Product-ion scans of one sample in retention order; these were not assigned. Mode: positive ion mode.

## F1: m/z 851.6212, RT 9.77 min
184.074=47|185.077=6|833.587=100

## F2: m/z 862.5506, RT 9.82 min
184.074=12|513.355=1|551.369=4|597.305=1|615.378=1|637.353=1|656.376=1|661.481=11|675.358=5|677.477=1|678.481=1|679.488=25|693.424=1|696.413=2|734.434=9|774.459=1|785.469=4|803.478=32|844.560=21|862.555=100

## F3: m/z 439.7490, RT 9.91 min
86.103=5|122.974=10|125.001=24|135.980=9|136.990=5|139.004=5|140.993=5|148.997=5|152.995=7|163.013=14|165.025=15|172.991=5|184.075=100|217.062=9|218.995=7|227.006=18|229.052=5|235.023=5|241.053=8|242.029=5|253.053=15|254.994=8|256.029=10|267.067=6|313.065=13|337.145=6|349.166=5|381.139=10

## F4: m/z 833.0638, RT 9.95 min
184.074=100|185.076=8|637.483=3|649.518=4|650.508=3|650.528=4|773.508=3|774.512=7|815.586=3|820.532=3

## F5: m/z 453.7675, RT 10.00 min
57.072=5|85.098=4|86.098=21|102.126=6|124.990=5|125.001=15|136.995=4|142.964=4|152.975=6|156.979=17|166.059=8|170.997=4|175.008=14|177.019=15|184.075=100|187.009=13|191.038=4|199.005=15|201.015=7|209.011=7|214.005=10|215.027=4|217.062=7|227.030=7|230.997=7|241.027=7|413.259=9|444.740=29

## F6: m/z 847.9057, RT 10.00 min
86.095=3|125.000=3|184.073=93|646.482=3|647.487=5|663.499=9|664.499=57|665.509=100|665.952=3|666.032=4|689.506=3|689.530=3|690.508=4|761.451=2|763.504=2|787.486=5|788.489=59|788.552=3|788.876=3|789.502=77|790.970=5|792.011=3|792.377=5|820.551=3|822.542=4|830.565=30|830.617=4|844.557=3

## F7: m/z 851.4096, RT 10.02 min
125.001=3|184.073=74|185.077=19|830.967=2|832.588=9|833.588=100|835.719=2|835.917=3|836.164=3|836.428=3

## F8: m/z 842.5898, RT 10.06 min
125.000=2|184.074=100|754.502=12|806.570=8|808.586=56|824.581=48|825.582=2|842.591=34

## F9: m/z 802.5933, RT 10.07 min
125.000=3|184.073=92|185.076=2|782.121=2|784.584=100|785.318=2|785.580=8|786.664=4|786.845=3|787.095=2|787.374=4|802.595=23

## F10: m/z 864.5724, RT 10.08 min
184.073=19|593.417=17|635.369=1|663.497=8|681.503=18|690.525=1|691.520=1|694.450=1|717.410=22|776.484=39|787.490=4|804.553=11|805.486=21|846.597=33|847.579=2|854.564=2|855.567=2|864.572=100

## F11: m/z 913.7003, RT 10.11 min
184.074=24|794.572=2|808.585=100|809.585=4|826.595=27

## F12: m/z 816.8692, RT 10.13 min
59.053=3|99.083=3|117.093=5|157.124=4|175.133=5|184.074=76|185.077=5|186.080=3|215.167=3|233.176=5|234.172=2|291.220=3|389.291=4|407.306=2|645.490=3|665.507=2|715.556=2|756.545=3|798.599=100|799.349=2|799.549=6|799.606=10|804.550=3|808.585=3|812.613=4

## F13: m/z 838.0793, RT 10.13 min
184.074=73|185.078=4|641.504=5|665.507=12|666.519=10|689.510=12|690.510=7|765.500=5|779.514=4|784.581=16|785.585=11|789.506=14|790.506=11|802.597=4|804.555=9|808.581=13|809.585=13|813.499=17|814.507=9|815.523=6|819.596=6|820.595=100|824.576=14|825.580=11|826.539=13|827.541=9|832.578=5|833.596=4

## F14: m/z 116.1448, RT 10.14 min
58.068=32|72.083=10|74.099=100|116.145=83

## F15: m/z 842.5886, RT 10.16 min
184.074=100|714.470=11|806.567=7|808.587=48|824.582=51|842.592=41

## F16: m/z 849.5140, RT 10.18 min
184.073=4|665.511=19|666.516=84|789.502=10|790.508=100|832.576=5

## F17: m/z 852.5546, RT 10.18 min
146.982=3|184.074=32|185.076=2|489.236=1|647.502=3|666.516=2|669.485=65|670.486=2|793.477=39|834.598=67|852.553=100

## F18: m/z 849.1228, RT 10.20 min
665.511=47|666.515=94|789.502=34|790.507=100

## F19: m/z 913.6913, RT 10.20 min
184.073=28|808.583=100|809.576=3|826.592=37

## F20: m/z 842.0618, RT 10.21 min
125.001=2|184.075=100|185.077=3|669.488=14|670.487=13|714.496=2|793.475=7|794.454=2|794.487=6|806.576=4|808.585=20|824.579=54|830.567=29|831.570=31|832.564=5

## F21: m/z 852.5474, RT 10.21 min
146.982=3|184.074=37|185.077=5|186.079=2|489.237=2|647.505=3|665.511=3|669.489=69|670.490=2|793.480=41|794.484=2|834.598=74|852.559=100

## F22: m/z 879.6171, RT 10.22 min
146.986=3|184.073=47|185.076=5|506.362=3|559.441=3|665.543=3|669.505=3|674.526=5|676.326=6|678.497=3|695.509=9|696.510=58|732.472=7|792.078=3|792.558=6|793.466=3|819.523=8|820.452=5|820.490=30|820.530=9|833.559=2|833.591=4|834.589=10|848.554=4|861.620=100|862.580=5|863.804=3|865.318=2

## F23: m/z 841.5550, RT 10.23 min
125.001=2|184.073=100|185.077=8|669.487=19|670.487=5|674.447=3|754.535=6|781.551=6|781.580=3|783.462=2|793.472=14|794.475=3|808.587=11|823.599=96|824.577=20|824.637=2|830.568=50|831.571=12|833.571=4|834.586=2

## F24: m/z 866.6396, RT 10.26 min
184.074=100|185.076=3|506.359=4|513.349=2|514.354=4|515.358=6|637.348=3|638.348=12|639.355=20|656.424=5|657.436=4|660.426=13|665.511=5|674.444=3|682.505=4|682.556=2|683.517=14|683.564=3|697.421=13|698.430=28|780.556=4|789.489=3|806.573=4|807.505=21|808.555=3|832.583=71|833.578=3|848.601=92

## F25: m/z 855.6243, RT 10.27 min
184.074=46|185.077=6|672.514=5|754.540=24|796.514=2|809.578=3|837.615=100|855.622=22

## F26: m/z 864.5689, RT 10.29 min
146.983=1|184.074=9|513.354=13|514.360=1|521.224=1|553.389=1|600.360=1|637.350=26|655.424=1|663.496=6|681.507=12|681.552=1|684.167=1|684.246=1|696.420=35|697.431=1|698.449=1|787.491=4|804.551=1|805.425=1|805.490=16|806.479=1|806.570=2|828.531=1|846.603=20|847.347=1|847.603=1|864.576=100

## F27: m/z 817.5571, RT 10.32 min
146.982=3|184.073=57|185.080=3|623.505=4|645.481=49|646.492=9|769.473=33|770.477=4|799.610=5|806.567=100|807.566=23|810.608=2|817.550=11

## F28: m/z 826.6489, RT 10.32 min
86.099=2|125.001=4|184.073=93|185.076=3|524.364=3|806.035=3|808.584=100|809.583=8|810.067=2|810.665=3|810.879=2|811.089=2|811.474=2

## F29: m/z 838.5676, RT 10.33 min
146.982=3|184.074=36|185.078=3|623.510=4|645.484=47|646.471=3|646.491=4|665.512=44|666.515=12|769.484=17|770.483=4|789.499=51|790.506=18|790.552=2|791.494=3|791.520=3|808.576=9|809.581=11|810.587=7|811.593=3|820.616=37|825.916=2|827.590=6|828.548=100|829.553=22|830.493=2

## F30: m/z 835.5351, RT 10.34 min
184.073=100|185.078=19|186.080=15|502.326=56|503.315=21|504.341=8|526.305=10|526.332=45|527.330=24|527.361=12|623.504=26|631.466=30|645.497=27|650.524=11|652.544=29|696.420=9|769.482=24|775.536=10|776.503=13|776.542=19|805.489=12|805.521=17|806.573=16|806.591=10|817.578=47|817.627=16|828.533=15|829.531=12

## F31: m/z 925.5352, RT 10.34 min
283.018=17|625.516=3|647.496=27|665.504=4|907.528=100|925.539=31

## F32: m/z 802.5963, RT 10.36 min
146.982=6|184.073=8|313.272=3|487.223=2|597.487=7|619.470=100|620.474=3|743.462=70|744.464=2|756.551=4|789.498=2

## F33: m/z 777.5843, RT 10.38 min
86.099=2|125.000=2|146.984=6|184.074=83|185.077=2|569.458=8|573.484=10|595.470=36|619.468=10|637.528=2|693.441=6|719.422=2|719.464=26|743.465=9|744.450=2|752.521=30|753.521=4|777.583=100

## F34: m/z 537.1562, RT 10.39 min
73.047=3|147.067=18|148.066=9|207.030=10|221.085=9|222.090=3|249.990=3|265.018=7|266.018=10|281.051=74|281.282=4|281.319=5|282.051=100|282.273=4|282.687=6|300.060=6|326.972=12|327.965=26|341.013=9|342.020=9|415.036=8|415.056=4|416.014=3|416.039=23|504.105=17|504.122=5|520.112=5|520.143=15

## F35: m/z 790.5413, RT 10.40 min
86.097=3|146.980=5|184.073=35|185.074=2|573.481=2|595.467=14|595.509=2|596.475=4|597.493=2|607.464=14|619.468=26|620.466=3|645.478=2|719.439=2|719.461=10|720.470=2|729.473=3|731.458=10|743.455=17|744.451=5|752.536=4|753.537=2|756.557=2|778.534=55|779.521=10|782.550=2|783.551=4|790.551=100

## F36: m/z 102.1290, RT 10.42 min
53.004=3|57.076=8|57.895=3|58.068=78|59.904=7|60.084=100|61.029=2|61.039=4|72.084=12|74.098=20|102.130=87

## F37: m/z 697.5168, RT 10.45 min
146.986=1|474.473=2|514.459=53|515.064=3|516.434=1|638.455=56|638.884=1|697.521=100

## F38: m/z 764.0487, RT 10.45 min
146.981=2|184.074=21|306.272=2|337.277=5|500.470=4|540.477=29|541.503=4|599.495=4|599.520=2|621.488=29|622.472=3|623.495=22|664.421=3|664.463=24|664.494=9|665.456=9|721.675=2|723.541=100|723.621=4|724.544=27|725.828=3|726.287=3|726.448=2|745.465=15|745.494=6|745.522=3|746.473=8|746.496=4

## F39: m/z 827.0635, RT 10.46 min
184.074=76|185.076=7|524.370=3|525.372=3|806.568=2|808.581=38|809.587=100

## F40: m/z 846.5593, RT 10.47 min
86.099=1|124.999=1|184.073=25|550.329=1|595.459=1|663.502=11|664.331=1|664.465=1|664.502=1|719.471=1|778.538=3|785.473=1|787.485=16|806.544=1|843.906=1|846.564=100

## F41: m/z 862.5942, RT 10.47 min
184.073=15|185.074=3|504.356=3|550.310=10|602.509=3|621.492=6|645.462=7|645.501=1|679.522=17|679.551=11|769.480=5|769.507=4|795.502=3|803.466=10|803.520=18|803.562=8|804.598=3|807.558=2|828.543=18|828.603=8|839.501=3|844.603=18|844.635=10|844.675=1|849.581=2|854.532=3|854.588=3|862.584=100

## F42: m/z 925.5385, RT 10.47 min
283.018=14|341.312=3|625.520=2|647.501=21|665.489=2|665.512=4|907.529=100|925.537=44

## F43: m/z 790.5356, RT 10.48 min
86.098=3|125.001=3|146.982=5|184.073=94|186.087=2|299.257=3|526.329=2|585.481=5|585.500=2|607.464=100|607.978=3|731.462=55

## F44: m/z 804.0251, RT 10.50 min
86.098=3|184.074=100|621.452=8|621.488=25|745.502=14|778.548=21

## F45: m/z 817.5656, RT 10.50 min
125.001=2|146.983=3|184.074=68|623.507=6|645.486=67|646.486=13|769.479=46|770.483=8|806.572=100|807.573=23

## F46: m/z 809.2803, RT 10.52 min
86.098=2|125.001=3|184.074=100|185.077=30|186.079=17

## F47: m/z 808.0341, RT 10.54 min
125.001=4|184.073=100|184.890=2|185.077=23|186.078=4

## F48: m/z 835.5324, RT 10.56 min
125.000=3|184.074=70|185.075=15|186.077=6|363.987=3|365.983=3|419.256=5|478.330=85|479.334=30|480.331=6|491.260=4|496.235=13|497.238=6|498.229=14|550.328=100|551.333=43|552.336=13|568.225=3|570.230=4|608.240=4|623.505=24|624.506=15|652.534=3|707.410=4|776.531=6|806.568=6|807.572=3|835.533=86

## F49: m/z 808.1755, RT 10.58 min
125.001=2|184.074=100|185.077=20|186.078=6

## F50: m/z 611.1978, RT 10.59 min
73.049=6|147.067=5|148.067=5|207.026=4|221.085=15|222.084=13|267.003=29|267.999=23|281.051=21|282.049=25|326.978=3|327.970=10|341.030=3|355.009=3|355.071=61|356.073=100|356.661=3|358.254=4|371.104=4|400.985=10|401.989=16|415.040=5|416.024=3|416.037=5|490.059=6|570.386=17|578.114=6|578.151=3

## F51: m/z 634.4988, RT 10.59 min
88.113=100|88.883=4|165.089=2|269.221=4|291.229=4|305.136=7|330.281=11|369.339=4|617.416=3|617.445=3|634.502=6

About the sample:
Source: Homo sapiens
Mass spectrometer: Q-Tof Premier
Study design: Serum metabolomics of human samples analysed by LC-MS on a Q-Tof Premier.
Method: Q-Tof Premier
Material: serum
Dataset: serum metabolomics
